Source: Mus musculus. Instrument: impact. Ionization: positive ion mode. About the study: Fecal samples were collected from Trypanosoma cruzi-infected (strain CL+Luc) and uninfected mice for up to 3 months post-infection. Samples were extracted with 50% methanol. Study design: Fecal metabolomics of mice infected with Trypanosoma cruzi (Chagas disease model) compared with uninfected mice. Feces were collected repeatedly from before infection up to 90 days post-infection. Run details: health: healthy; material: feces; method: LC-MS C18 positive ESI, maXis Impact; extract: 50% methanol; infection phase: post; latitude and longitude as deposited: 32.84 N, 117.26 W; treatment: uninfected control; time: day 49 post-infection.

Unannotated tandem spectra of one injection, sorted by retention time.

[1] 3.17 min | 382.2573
(336.192,17) (251.153,27) (223.159,62) (178.137,38) (166.089,24) (159.095,22) (155.085,10) (146.064,17) (136.080,24) (120.084,51) (116.075,9) (110.075,100) (86.100,12) (72.085,10)

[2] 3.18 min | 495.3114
(479.274,15) (478.272,43) (467.274,37) (466.272,100) (453.260,11) (452.256,32) (421.214,37) (350.177,18) (253.088,12) (225.094,26) (155.121,35) (129.142,14) (112.116,23) (100.080,14)

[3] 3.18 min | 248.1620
(226.097,15) (225.094,100) (210.070,16) (182.076,7) (179.089,7) (155.122,56) (131.053,11) (120.060,8) (119.053,8) (113.075,12) (112.116,18) (107.053,9) (91.058,10) (84.085,15)

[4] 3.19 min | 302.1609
(285.125,4) (231.123,9) (186.108,4) (170.063,16) (160.097,9) (159.095,100) (144.084,10) (142.068,8) (132.084,34) (130.069,11) (125.075,4) (116.075,8) (114.058,5) (110.075,6)

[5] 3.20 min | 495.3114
(479.275,16) (478.272,44) (467.275,36) (466.272,100) (452.256,30) (422.218,12) (421.214,40) (350.177,18) (253.089,12) (225.094,28) (155.122,38) (129.142,16) (112.116,26) (100.080,15)

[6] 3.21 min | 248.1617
(226.097,13) (225.094,100) (210.070,14) (207.084,6) (182.075,8) (155.122,54) (131.053,9) (120.061,10) (119.053,7) (113.075,13) (112.116,22) (107.053,14) (91.059,9) (84.085,13)

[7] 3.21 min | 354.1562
(293.134,28) (281.130,42) (275.121,26) (263.119,29) (249.105,33) (225.092,39) (163.090,64) (159.094,25) (152.074,95) (150.060,100) (136.079,35) (134.064,28) (130.069,60) (120.085,56)

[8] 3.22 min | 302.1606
(231.125,6) (170.064,19) (160.099,8) (159.095,100) (144.084,9) (143.121,6) (132.084,32) (130.068,14) (125.074,6) (120.085,8) (114.059,9) (86.101,8) (84.085,6) (70.069,7)

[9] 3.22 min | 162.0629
(145.051,12) (144.050,50) (134.062,18) (122.064,11) (118.067,14) (117.058,15) (116.054,100) (105.049,13) (94.072,13) (91.060,8) (89.044,66)

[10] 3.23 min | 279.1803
(191.073,5) (166.089,14) (121.088,4) (120.085,56) (103.058,4) (87.104,5) (86.101,100) (69.075,6)

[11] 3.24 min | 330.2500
(231.173,20) (199.147,13) (185.167,4) (173.131,4) (172.155,5) (171.152,100) (147.116,3) (132.105,9) (130.088,3) (120.085,5) (110.076,5) (86.100,11) (84.086,3) (72.086,68)

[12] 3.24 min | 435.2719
(431.263,30) (329.183,44) (318.181,60) (301.153,35) (227.106,100) (215.141,28) (204.137,68) (199.110,76) (185.168,96) (147.116,28) (129.106,31) (86.101,85) (72.086,22) (70.070,26)

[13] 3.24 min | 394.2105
(277.121,73) (231.114,53) (229.156,28) (229.121,25) (201.126,76) (166.089,81) (136.079,49) (120.085,100) (110.075,24) (102.060,29) (86.101,36) (84.048,20) (72.086,37) (70.070,20)

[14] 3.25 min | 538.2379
(459.269,25) (458.266,100) (377.255,20) (302.072,12) (294.220,36) (293.189,12) (277.189,16) (222.116,25) (206.121,30) (191.074,23) (159.116,21) (136.080,36) (120.085,12) (86.100,20)

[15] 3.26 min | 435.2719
(431.262,26) (329.185,31) (318.181,40) (301.153,27) (227.106,96) (215.140,38) (204.137,62) (199.111,87) (185.168,89) (147.117,25) (130.090,26) (129.106,36) (86.101,100) (70.070,37)

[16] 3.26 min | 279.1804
(241.047,4) (193.046,9) (191.073,24) (167.082,4) (166.090,6) (163.077,5) (146.065,5) (121.091,5) (120.084,51) (110.075,6) (103.059,8) (86.100,100) (84.086,7) (69.076,8)

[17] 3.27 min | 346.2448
(188.151,7) (187.147,100) (143.123,6) (142.126,19) (124.116,3) (120.084,3) (101.075,8) (86.101,29) (74.065,7)

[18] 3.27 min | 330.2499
(248.155,25) (229.204,23) (226.097,12) (225.094,66) (173.131,100) (171.153,26) (155.121,27) (149.062,17) (128.111,22) (121.068,15) (119.053,10) (110.074,18) (86.101,52) (72.085,27)

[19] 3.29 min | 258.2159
(241.202,10) (240.199,100) (222.188,35) (95.090,5) (70.070,4)

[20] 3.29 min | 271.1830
(206.120,15) (191.073,41) (165.094,20) (163.079,20) (155.122,47) (151.077,7) (150.071,47) (135.047,16) (121.068,11) (113.074,10) (112.116,38) (108.057,10) (107.053,100) (84.085,15)

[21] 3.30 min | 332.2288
(225.093,7) (201.127,5) (174.136,7) (173.132,100) (155.121,4) (149.064,8) (136.078,4) (128.111,12) (123.049,4) (121.068,8) (120.085,7) (110.076,8) (86.101,46) (72.087,7)

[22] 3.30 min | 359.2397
(246.147,25) (229.121,39) (212.095,59) (201.126,19) (200.143,56) (187.111,54) (183.115,53) (166.089,51) (155.122,38) (141.106,69) (132.105,15) (120.084,19) (110.076,19) (86.101,100)

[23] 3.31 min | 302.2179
(245.084,4) (189.126,7) (171.115,5) (144.124,6) (143.122,77) (132.106,19) (120.085,4) (110.075,3) (87.104,3) (86.101,100) (69.075,4)

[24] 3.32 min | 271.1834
(206.121,10) (191.073,42) (165.094,21) (163.079,18) (155.122,58) (151.078,7) (150.071,50) (135.047,18) (121.069,9) (113.074,9) (112.116,37) (108.057,7) (107.053,100) (84.086,19)

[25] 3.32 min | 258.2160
(241.202,12) (240.199,100) (223.192,6) (222.188,37) (159.121,3) (95.089,6) (93.074,3) (81.075,5)

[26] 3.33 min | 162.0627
(145.051,5) (144.048,48) (134.062,4) (120.048,10) (117.058,5) (116.053,100) (105.047,4) (94.069,4) (92.056,5) (89.043,32)

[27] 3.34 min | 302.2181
(218.157,9) (189.127,7) (171.117,4) (159.096,3) (143.122,55) (132.106,13) (123.120,4) (120.085,6) (110.075,4) (107.053,9) (102.095,4) (87.104,4) (86.101,100) (84.085,5)

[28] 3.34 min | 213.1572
(149.136,7) (136.123,5) (135.120,100) (133.105,10) (125.063,3) (107.089,20) (105.075,5) (105.048,5) (97.069,4) (93.074,31) (91.059,8) (83.053,3) (81.075,4) (79.059,18)

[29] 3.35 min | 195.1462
(149.136,4) (136.123,7) (135.121,100) (135.047,9) (133.102,8) (117.073,4) (107.089,17) (107.053,8) (105.074,8) (105.050,9) (93.073,23) (91.059,14) (81.075,9) (79.059,15)

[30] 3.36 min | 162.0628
(145.052,4) (144.048,44) (134.065,6) (129.050,5) (120.048,12) (117.057,6) (116.053,100) (94.070,5) (92.053,6) (89.043,39)
